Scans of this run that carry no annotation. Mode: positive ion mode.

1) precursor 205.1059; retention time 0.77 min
30-100%: m/z 188.0701
10-30%: m/z 115.0553, 146.0595, 143.0721, 117.0567, 189.0724, 163.9407, 144.0812
0-10%: m/z 128.9538, 140.9809, 143.9758, 104.0501, 181.9504, 118.0645

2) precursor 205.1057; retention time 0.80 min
30-100%: m/z 188.0696
10-30%: m/z 117.0564, 146.0610, 118.0664, 189.0753, 141.9528, 130.0656, 115.0499
0-10%: m/z 170.0616, 153.9524, 203.0565, 114.9675, 163.9487, 116.0617

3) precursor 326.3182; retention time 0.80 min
30-100%: m/z 285.2783
10-30%: m/z 267.2683, 303.2894, 286.2824
0-10%: m/z 123.1148, 201.1832, 287.2813, 304.2966, 249.2549, 159.1363, 247.2415, 283.2632, 113.1352, 111.1165

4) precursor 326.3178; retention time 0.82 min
30-100%: m/z 285.2787
10-30%: m/z 303.2893, 286.2816
0-10%: m/z 267.2663, 249.2544, 304.2919, 268.2757, 117.0922, 145.1255, 227.2040, 229.2137, 137.1313, 109.0980, 103.0762

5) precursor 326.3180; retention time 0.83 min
30-100%: m/z 285.2780
10-30%: m/z 303.2886, 286.2820
0-10%: m/z 267.2662, 109.1010, 111.1162, 268.2711, 187.1691, 149.1350, 123.1171, 137.1326, 132.1128, 167.1423, 286.1986

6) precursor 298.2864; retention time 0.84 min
30-100%: m/z 257.2473, 258.2501, 275.2578
10-30%: m/z 239.2365
0-10%: m/z 276.2590, 97.0999, 173.1526, 123.1152, 240.2360, 221.2226, 143.1015, 121.1043, 137.1305, 168.1515

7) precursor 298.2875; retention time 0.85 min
30-100%: m/z 257.2476, 275.2552
10-30%: m/z 258.2496, 276.2589, 239.2374, 123.1161
0-10%: m/z 103.0737, 95.0836, 174.1570, 169.1946, 109.1003, 131.1060, 290.2827, 259.2493

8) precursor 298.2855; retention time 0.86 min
30-100%: m/z 257.2473, 275.2567
10-30%: m/z 258.2509, 239.2364
0-10%: m/z 109.1017, 103.0740, 95.0842, 221.2246, 259.2544, 276.2602, 289.2770, 155.1777, 117.0923, 137.1311

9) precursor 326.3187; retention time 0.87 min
30-100%: m/z 285.2791, 286.2805
10-30%: m/z 303.2856, 267.2669, 215.2005
0-10%: m/z 187.1699, 97.1007, 249.2549, 304.2918, 123.1160, 109.1020, 268.2682, 141.1621, 229.2012

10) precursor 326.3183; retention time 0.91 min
30-100%: m/z 285.2767
10-30%: m/z 286.2819, 303.2900, 267.2689, 304.2933
0-10%: m/z 215.1987, 109.1001, 123.1189, 159.1413, 203.1926, 97.1006, 199.2060, 141.1573, 95.0835

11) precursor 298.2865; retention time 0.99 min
30-100%: m/z 257.2467
10-30%: m/z 258.2497, 275.2577, 239.2357
0-10%: m/z 276.2603, 109.1016, 240.2405, 117.0912, 137.1352, 103.0734, 125.1306

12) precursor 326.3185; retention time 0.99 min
30-100%: m/z 285.2791, 303.2901
10-30%: m/z 286.2804, 267.2699
0-10%: m/z 304.2957, 163.1485, 243.2282, 111.1172, 137.1297, 123.1138, 103.0729, 268.2706, 227.2009, 247.2401

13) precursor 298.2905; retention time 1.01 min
30-100%: m/z 257.2473
10-30%: m/z 275.2570, 239.2351, 258.2499
0-10%: m/z 276.2632, 95.0847, 240.2455, 117.0884, 201.1845, 109.1023, 289.2696, 111.1147, 103.0735, 205.1812

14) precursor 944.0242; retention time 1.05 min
30-100%: m/z 940.9988, 327.6880, 369.7791, 661.3087

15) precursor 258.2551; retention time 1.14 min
30-100%: m/z 117.0898, 103.0746, 201.1855, 149.1293, 178.1645, 219.2104, 159.1374, 131.1066, 153.1260, 139.1098
10-30%: m/z 135.1163, 187.1703, 95.0834, 124.1218

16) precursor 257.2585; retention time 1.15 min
30-100%: m/z 103.0748
10-30%: m/z 201.1867, 131.1057, 97.0636, 139.1121, 149.1335, 163.0768, 173.1522, 153.1266, 219.2103, 237.2207, 117.0895, 97.1022, 167.1444

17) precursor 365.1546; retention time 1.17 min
30-100%: m/z 285.2788, 188.0758, 303.9348, 287.0366, 139.1103, 163.1439, 267.2678

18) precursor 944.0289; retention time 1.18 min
30-100%: m/z 223.1642, 814.5541, 262.1107, 689.1112

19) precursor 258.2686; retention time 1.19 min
30-100%: m/z 103.0753, 219.2097, 117.0911, 187.1659, 101.0606, 135.1165, 139.1122, 132.1072, 163.1478, 95.0872, 97.0646, 131.1064, 125.1316, 238.2286

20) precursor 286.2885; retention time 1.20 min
30-100%: m/z 103.0737, 117.0925, 97.1004, 177.1634, 201.1844, 163.1463, 265.2478, 215.2000, 121.1013, 131.1058, 243.2288, 153.1306, 187.1696, 145.1254

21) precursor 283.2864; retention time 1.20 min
30-100%: m/z 173.1532, 145.1204, 181.1578, 135.1172, 247.2348, 163.1466, 215.1988, 103.0753, 159.1404, 143.1055, 243.2294, 191.1653, 205.1965, 187.1715

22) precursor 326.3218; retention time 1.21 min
30-100%: m/z 285.2791
10-30%: m/z 303.2882, 286.2827, 267.2672
0-10%: m/z 268.2701, 304.2871, 201.1811, 287.2851, 95.0855, 141.1626, 247.2474

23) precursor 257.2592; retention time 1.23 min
30-100%: m/z 117.0907, 201.1850, 167.1403, 145.1196, 103.0759, 187.1703, 149.1323, 163.1470, 181.1568, 97.0646, 163.0726, 173.1525, 131.1056, 95.0833

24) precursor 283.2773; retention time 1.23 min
30-100%: m/z 103.0739, 265.2526, 95.0857, 163.1448, 247.2369, 201.1873, 97.1015, 149.1329, 181.1599, 109.0997, 145.1198, 153.1298, 111.1161, 159.1378

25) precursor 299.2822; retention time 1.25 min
30-100%: m/z 257.2467
10-30%: m/z 258.2517, 239.2379, 275.2571, 276.2623, 95.0865
0-10%: m/z 139.1164, 240.2399, 109.1004, 103.0763, 125.1338, 135.1194, 123.1194, 127.1495

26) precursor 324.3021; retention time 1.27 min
30-100%: m/z 285.2783
10-30%: m/z 303.2892, 267.2672, 286.2799
0-10%: m/z 265.2492, 123.1169, 268.2711, 215.1984, 109.1023, 304.2949, 111.1183, 117.0919, 201.1852, 103.0758

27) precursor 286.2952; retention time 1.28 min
30-100%: m/z 117.0912, 135.1146, 123.1181, 121.1024, 187.1649, 131.1066, 109.1015, 173.1558, 125.0957, 191.1658, 201.1840, 111.1146, 265.2523, 205.1855

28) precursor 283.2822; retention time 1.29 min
30-100%: m/z 103.0744, 149.1331, 111.1179, 201.1836, 139.1133, 229.2125, 117.0907, 143.1062, 135.1149, 129.0900, 163.1479, 247.2414, 107.0839, 153.1306

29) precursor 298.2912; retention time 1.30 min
30-100%: m/z 257.2470
10-30%: m/z 275.2571, 239.2366, 258.2519
0-10%: m/z 276.2576, 187.1677, 103.0734, 259.2562, 109.1022, 240.2423, 123.1165

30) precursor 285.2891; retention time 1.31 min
30-100%: m/z 163.1438, 201.1888, 173.1535, 247.2422, 131.1024, 153.1270, 265.2564, 159.1380, 109.0996, 121.1013, 229.2150, 103.0749, 123.1168, 167.1423

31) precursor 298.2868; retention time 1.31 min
30-100%: m/z 257.2466
10-30%: m/z 275.2565, 239.2351, 258.2496
0-10%: m/z 103.0770, 117.0914, 109.1016, 123.1169, 276.2638, 95.0852, 240.2435, 215.2025, 221.2231, 237.2203

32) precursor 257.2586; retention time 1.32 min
30-100%: m/z 103.0747, 117.0895, 131.1072, 237.2154, 167.1414, 159.1360, 173.1533
10-30%: m/z 149.1334, 220.2164, 97.0651, 125.0963, 95.0856, 139.1130, 187.1693

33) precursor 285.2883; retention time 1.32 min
30-100%: m/z 201.1845, 95.0849, 135.1178, 103.0740, 247.2428, 153.1279, 117.0927, 229.2157, 265.2545, 111.0785, 191.1797, 215.2023, 205.1959, 121.0982

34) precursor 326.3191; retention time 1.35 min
30-100%: m/z 285.2787
10-30%: m/z 303.2891, 286.2804, 267.2683
0-10%: m/z 304.2975, 137.1337, 287.2864, 123.1173, 109.1028, 139.1140, 125.0998, 173.1566, 151.1473, 201.1855

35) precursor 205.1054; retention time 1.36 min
30-100%: m/z 188.0706, 146.0594
10-30%: m/z 159.0904, 118.0640, 189.0750
0-10%: m/z 115.0542, 144.0801, 132.0802, 91.0518, 117.0580, 130.0646, 143.0726, 128.0520, 142.0645

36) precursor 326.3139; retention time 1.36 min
30-100%: m/z 285.2784, 286.2802, 303.2900
10-30%: m/z 267.2690, 304.2919
0-10%: m/z 249.2503, 153.1640, 265.2516, 109.1017, 268.2710, 111.0795, 111.1149, 135.1143, 95.0834

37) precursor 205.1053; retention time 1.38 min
30-100%: m/z 188.0707, 146.0600
10-30%: m/z 189.0732, 144.0799
0-10%: m/z 118.0660, 117.0575, 147.0650, 159.0908, 143.0739, 130.0641, 115.0551, 142.0645

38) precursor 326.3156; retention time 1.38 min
30-100%: m/z 285.2786
10-30%: m/z 286.2831, 267.2668, 303.2903
0-10%: m/z 268.2719, 111.1183, 304.2870, 159.1330, 149.1347, 103.0755, 153.1295, 110.1042, 157.1162, 287.2872

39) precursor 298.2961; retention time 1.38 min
30-100%: m/z 257.2468, 275.2570
10-30%: m/z 258.2484, 239.2378
0-10%: m/z 123.1197, 109.1010, 276.2607, 95.0851, 117.0888, 121.1014, 187.1680, 221.2263, 137.1303, 259.2525

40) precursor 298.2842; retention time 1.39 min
30-100%: m/z 257.2474, 275.2577
10-30%: m/z 258.2503, 239.2365
0-10%: m/z 240.2370, 276.2612, 103.0740, 109.0988, 221.2248, 95.0878, 123.1156, 115.0762, 125.1325, 159.1373

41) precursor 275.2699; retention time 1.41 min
30-100%: m/z 257.2469, 258.2516
0-10%: m/z 145.1183, 149.1293, 117.0899, 167.1423, 259.2499, 187.0031, 103.0722, 192.1880, 211.1358, 236.9438, 109.1113, 215.0539

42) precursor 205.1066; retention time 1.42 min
30-100%: m/z 188.0697
10-30%: m/z 117.0570, 189.0744, 146.0594, 115.0545, 130.0634, 143.0727, 118.0657, 144.0812, 159.0885
0-10%: m/z 142.0656, 128.0576, 147.0666, 132.0824

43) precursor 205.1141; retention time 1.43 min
30-100%: m/z 188.0707, 146.0609
10-30%: m/z 189.0731, 115.0547, 117.0575, 130.0666, 159.0917, 144.0812, 143.0729, 118.0650
0-10%: m/z 147.0603, 128.9478, 115.0805, 149.0266

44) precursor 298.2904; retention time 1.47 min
30-100%: m/z 257.2482
10-30%: m/z 258.2501, 275.2572, 239.2369
0-10%: m/z 109.1008, 276.2610, 95.0847, 153.1240, 259.2556, 137.1329, 221.2237, 131.1098, 240.2407, 149.1320

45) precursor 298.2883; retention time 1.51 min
30-100%: m/z 257.2474
10-30%: m/z 275.2585, 239.2359, 258.2514, 103.0748
0-10%: m/z 95.0835, 276.2600, 123.1171, 240.2401, 159.1370, 145.1231, 131.1026, 219.2102, 195.1720

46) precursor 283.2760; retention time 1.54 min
30-100%: m/z 247.2391, 149.1346, 109.1034, 163.1474, 153.1640, 117.0902, 103.0757, 177.1618, 187.1680, 153.1301, 219.2169, 135.1164, 185.1562, 139.1142

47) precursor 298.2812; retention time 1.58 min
30-100%: m/z 257.2471
10-30%: m/z 275.2575, 258.2505, 239.2369
0-10%: m/z 276.2594, 95.0848, 103.0754, 215.1994, 259.2558, 109.1029, 219.2060, 137.1298, 159.1358

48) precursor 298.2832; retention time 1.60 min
30-100%: m/z 257.2476
10-30%: m/z 275.2578, 239.2362, 258.2506
0-10%: m/z 95.0858, 240.2376, 103.0756, 173.1512, 131.1077, 277.2624, 135.1167, 219.2092, 276.2645, 145.1239

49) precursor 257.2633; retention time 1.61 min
30-100%: m/z 103.0751, 131.1074, 117.0910, 177.1632, 219.2126
10-30%: m/z 135.1157, 237.2214, 107.0863, 125.0971, 109.0996, 129.0907, 173.1555, 153.1262, 163.1450

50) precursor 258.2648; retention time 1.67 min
30-100%: m/z 117.0901, 149.1294, 103.0746, 215.1975, 111.0790, 153.1264, 145.1220, 187.1650, 135.1161, 97.1181, 219.2139, 97.1005
10-30%: m/z 96.0883, 121.1002

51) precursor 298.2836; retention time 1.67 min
30-100%: m/z 257.2470
10-30%: m/z 275.2589, 258.2519
0-10%: m/z 239.2356, 276.2599, 117.0904, 111.0805, 240.2419, 103.0735, 139.1106, 165.1619, 97.1052, 123.1176

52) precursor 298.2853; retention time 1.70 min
30-100%: m/z 257.2475
10-30%: m/z 275.2570, 258.2495, 239.2369
0-10%: m/z 109.0999, 276.2604, 103.0749, 240.2394, 117.0904, 137.1308, 237.2206

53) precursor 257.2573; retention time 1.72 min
30-100%: m/z 103.0745, 187.1680, 117.0892, 107.0862, 159.1393, 139.1087
10-30%: m/z 219.2176, 95.0878, 167.1436, 149.1312, 188.1676, 109.0988, 137.1369, 123.1150

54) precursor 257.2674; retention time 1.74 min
30-100%: m/z 103.0748, 131.1070, 121.1011, 89.0614, 201.1832, 173.1528, 153.1264, 187.1682, 159.1382, 139.1093, 215.1965, 97.0989, 145.1254, 109.1009

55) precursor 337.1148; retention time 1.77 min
30-100%: m/z 257.2448, 148.9659, 225.0691, 244.9644, 335.1280, 277.2223, 151.1505, 321.1595, 103.0506, 157.0937, 245.0391, 312.0223
10-30%: m/z 331.2153, 275.2604

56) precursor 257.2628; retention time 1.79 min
30-100%: m/z 103.0755, 219.2057, 123.1167, 139.1107, 111.0794, 135.1147, 167.1431, 121.1030, 149.1320, 117.0915, 173.1531
10-30%: m/z 111.1168, 109.0994, 131.1067

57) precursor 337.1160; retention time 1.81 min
30-100%: m/z 253.9415, 195.0788, 235.0469, 191.0209, 255.8683, 294.7301, 122.0219, 218.9460, 224.0560, 308.0977, 319.2844, 163.1127

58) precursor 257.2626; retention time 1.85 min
30-100%: m/z 103.0745, 125.0962, 219.2107, 153.1244, 117.0906, 145.1241, 159.1357, 131.1071, 163.1488, 139.1117, 201.1862, 104.0777, 173.1570, 231.9397

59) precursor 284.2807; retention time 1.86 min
30-100%: m/z 163.1458, 103.0742, 139.1107, 121.0987, 111.1171, 247.2437, 125.0942, 143.1070, 101.0602, 117.0909, 164.1544, 115.0767, 135.1160, 167.1448

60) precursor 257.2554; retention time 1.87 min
30-100%: m/z 103.0732, 117.0905, 177.1622, 173.1585, 121.1015, 139.1079, 219.2072, 115.0775, 135.0977, 215.9158, 125.0946, 135.1186, 149.1285, 188.1712

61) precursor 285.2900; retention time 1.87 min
30-100%: m/z 145.1182, 173.1536, 103.0760, 117.0900, 153.1263, 97.1004, 109.1016, 149.1336, 159.1379, 201.1843, 129.0900, 139.1122, 233.2096, 216.2070

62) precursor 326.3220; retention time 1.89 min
30-100%: m/z 285.2785
10-30%: m/z 303.2898, 267.2667, 286.2823
0-10%: m/z 304.2883, 201.1817, 97.1016, 268.2736, 111.1184, 123.1160, 117.0930, 265.2517, 95.0849, 249.2590

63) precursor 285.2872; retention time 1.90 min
30-100%: m/z 103.0755, 215.1978, 117.0913, 177.1630, 109.1011, 247.2410, 159.1397, 265.2496, 143.1014, 125.0972, 153.1270, 135.1160, 233.2076, 121.1011

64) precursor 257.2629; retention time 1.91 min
30-100%: m/z 219.2091, 103.0748, 117.0927, 159.1395, 163.1479, 149.1298, 163.0745, 125.0948, 149.0144, 129.1352, 135.1152, 215.2229, 105.0339, 203.9440

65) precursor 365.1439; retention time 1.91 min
30-100%: m/z 116.9671, 101.0622, 269.7718, 115.0037, 156.1357, 319.0146, 139.9910, 165.0488, 212.0033, 255.9987, 323.1400, 285.2829

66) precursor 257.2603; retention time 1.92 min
30-100%: m/z 145.1217, 103.0759, 117.0901, 139.1087, 187.1696, 219.2083, 159.1364, 125.0957, 255.1184, 97.1040, 109.1022, 111.1173, 135.1153, 149.1323

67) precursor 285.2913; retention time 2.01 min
30-100%: m/z 103.0740, 149.1335, 121.1006, 117.0912, 283.1486, 97.1001, 201.1856, 109.1015, 139.1099, 209.1852, 135.1179, 157.1218, 243.2390, 248.2427

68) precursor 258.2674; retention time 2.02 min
30-100%: m/z 125.0972, 103.0780, 181.1659, 177.1622, 215.2011, 117.0931, 109.1030, 139.1088, 145.1210, 107.0856, 135.1162, 170.0491, 192.1273, 219.2053

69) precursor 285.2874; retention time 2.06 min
30-100%: m/z 103.0740, 125.0980, 111.0779, 121.1000, 153.1284, 173.1522, 191.1777, 97.0652, 149.1348, 205.1971, 139.1093, 216.2061, 187.1678, 111.1150

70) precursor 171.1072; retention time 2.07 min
30-100%: m/z 169.0473, 155.1089, 130.9687, 148.9772, 141.0540, 137.0311, 153.0913, 160.0453, 109.0655, 126.0339, 109.1029, 115.0569, 133.0160, 95.0473

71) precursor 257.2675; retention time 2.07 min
30-100%: m/z 103.0736, 111.0815, 115.0734, 121.1035, 187.1661, 109.1052, 117.0901, 173.1493
10-30%: m/z 112.1201, 159.1370, 167.1371, 199.1906, 203.1611, 95.0853

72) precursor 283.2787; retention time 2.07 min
30-100%: m/z 135.1127, 117.0905, 177.1647, 265.2520, 215.2034, 163.1436, 145.1205, 107.0875, 187.1704, 167.1422, 247.2430, 281.1353, 125.0947, 143.1014

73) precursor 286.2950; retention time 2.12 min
30-100%: m/z 103.0759, 139.1098, 229.2161, 149.1299, 135.1155, 196.1727, 101.0595, 267.2682, 117.0892, 159.1386, 187.1675, 125.0968
10-30%: m/z 167.1398, 129.0909

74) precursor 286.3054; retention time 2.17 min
30-100%: m/z 103.0754, 215.2020, 117.0927, 149.1314, 139.1153, 95.0853, 159.1353, 135.1160, 201.1837, 229.2162, 163.1482, 153.1272, 167.1414, 247.2398

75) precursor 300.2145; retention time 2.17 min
30-100%: m/z 257.2469, 258.2506, 275.2559
10-30%: m/z 239.2349, 276.2633, 137.0585, 103.0735, 117.0919
0-10%: m/z 177.1122, 221.2289, 125.1322, 109.1003, 283.1777, 259.2509

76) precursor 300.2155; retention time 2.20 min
30-100%: m/z 257.2469
10-30%: m/z 258.2516, 275.2555, 137.0604, 276.2633, 239.2352, 122.0385, 145.1220, 149.1324
0-10%: m/z 123.1182, 259.2526, 177.1066, 285.2767, 122.1077

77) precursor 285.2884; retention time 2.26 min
30-100%: m/z 117.0923, 103.0760, 109.1017, 111.0806, 121.1013, 125.0961, 149.1296, 247.2390, 229.2148, 131.1052, 171.1423, 153.1287, 165.0770
10-30%: m/z 93.0683

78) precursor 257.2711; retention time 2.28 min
30-100%: m/z 121.0992, 135.1132, 131.1067, 145.1230, 237.2202, 139.1090, 187.1700, 236.9377, 255.0885, 159.1404, 211.1156, 103.0753, 154.1300, 165.0949

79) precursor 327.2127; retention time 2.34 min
30-100%: m/z 285.2789
10-30%: m/z 286.2831, 267.2675, 303.2889
0-10%: m/z 136.0739, 268.2682, 97.0965, 137.1312, 138.1318, 123.1166, 304.2946, 287.2824, 325.1687, 139.1454

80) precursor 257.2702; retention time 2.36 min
30-100%: m/z 103.0797, 254.9456, 215.2019, 167.1397, 111.0821, 101.0583, 163.0804, 237.2236, 117.0899, 153.1246, 97.0985, 173.1514, 103.0587, 205.1924

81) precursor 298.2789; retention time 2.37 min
30-100%: m/z 257.2479, 275.2559, 258.2487
10-30%: m/z 239.2371, 259.2538
0-10%: m/z 137.1351, 276.2637, 111.1162, 203.9384, 124.1151, 189.1380, 289.2843, 125.1302, 149.1285

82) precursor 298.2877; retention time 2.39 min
30-100%: m/z 257.2466
10-30%: m/z 258.2517, 275.2567, 239.2377
0-10%: m/z 240.2400, 95.0853, 151.1487, 109.0995, 257.8281, 123.1160, 276.2603, 182.0770, 239.0879, 296.1641

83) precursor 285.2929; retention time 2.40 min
30-100%: m/z 283.1526, 117.0893, 125.0953, 135.1151, 103.0748, 149.1321, 153.1262, 139.1084
10-30%: m/z 201.1830, 97.0998, 107.0866, 163.1462, 121.0989, 247.2440

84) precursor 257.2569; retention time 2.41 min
30-100%: m/z 153.1311, 99.0834, 173.1535, 215.1991, 159.1337, 123.1080, 200.1948, 117.0871, 121.0992, 186.0880, 140.1111, 150.1354, 220.2130, 95.0834

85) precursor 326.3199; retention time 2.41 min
30-100%: m/z 285.2783
10-30%: m/z 303.2865, 286.2800, 267.2682, 201.1831
0-10%: m/z 304.2975, 123.1182, 268.2731, 104.0805, 265.1193, 153.1271, 297.1279, 103.0769, 191.1770

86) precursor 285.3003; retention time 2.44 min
30-100%: m/z 283.1483, 149.1306, 103.0748, 117.0906, 283.1123, 125.0922, 135.1172, 111.1120
10-30%: m/z 283.2563, 229.2149, 247.2319, 265.2552, 145.1223, 181.1633

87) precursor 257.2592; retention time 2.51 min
30-100%: m/z 117.0916, 103.0761, 139.1146, 145.1204, 195.0956, 109.1000, 124.1195, 123.1182, 121.0990, 173.1533, 215.2005, 160.1410, 153.1240, 163.0717

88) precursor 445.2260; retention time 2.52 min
30-100%: m/z 265.1434, 247.1321
10-30%: m/z 111.0435
0-10%: m/z 105.0691, 171.0851, 193.0943, 283.1542, 266.1464, 235.1286, 131.0872, 217.1219, 159.0810, 248.1368, 132.0867

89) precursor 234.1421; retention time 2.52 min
30-100%: m/z 217.1074, 173.0790
10-30%: m/z 218.1082, 155.0713
0-10%: m/z 111.0479, 113.0590, 181.9964, 141.0681, 143.1062, 205.0814, 217.0322, 145.0224, 174.0861, 197.0081

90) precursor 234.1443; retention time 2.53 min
30-100%: m/z 217.1078, 173.0800
10-30%: m/z 218.1105, 156.0762, 155.0677
0-10%: m/z 125.0958, 203.0479, 182.0716, 111.0441, 97.1044, 112.0529, 129.0517, 137.1290, 147.0455

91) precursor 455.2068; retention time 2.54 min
30-100%: m/z 239.0895
10-30%: m/z 181.0509, 453.3514, 100.0734
0-10%: m/z 241.0965, 387.7155, 207.0993, 306.0947, 391.7032, 168.1489, 257.2474, 357.2213, 253.1376, 287.0906

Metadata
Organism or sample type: Homo sapiens
Acquired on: maXis
Study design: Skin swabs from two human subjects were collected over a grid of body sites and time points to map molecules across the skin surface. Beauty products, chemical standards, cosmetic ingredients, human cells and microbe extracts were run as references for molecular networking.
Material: skin swab
Study: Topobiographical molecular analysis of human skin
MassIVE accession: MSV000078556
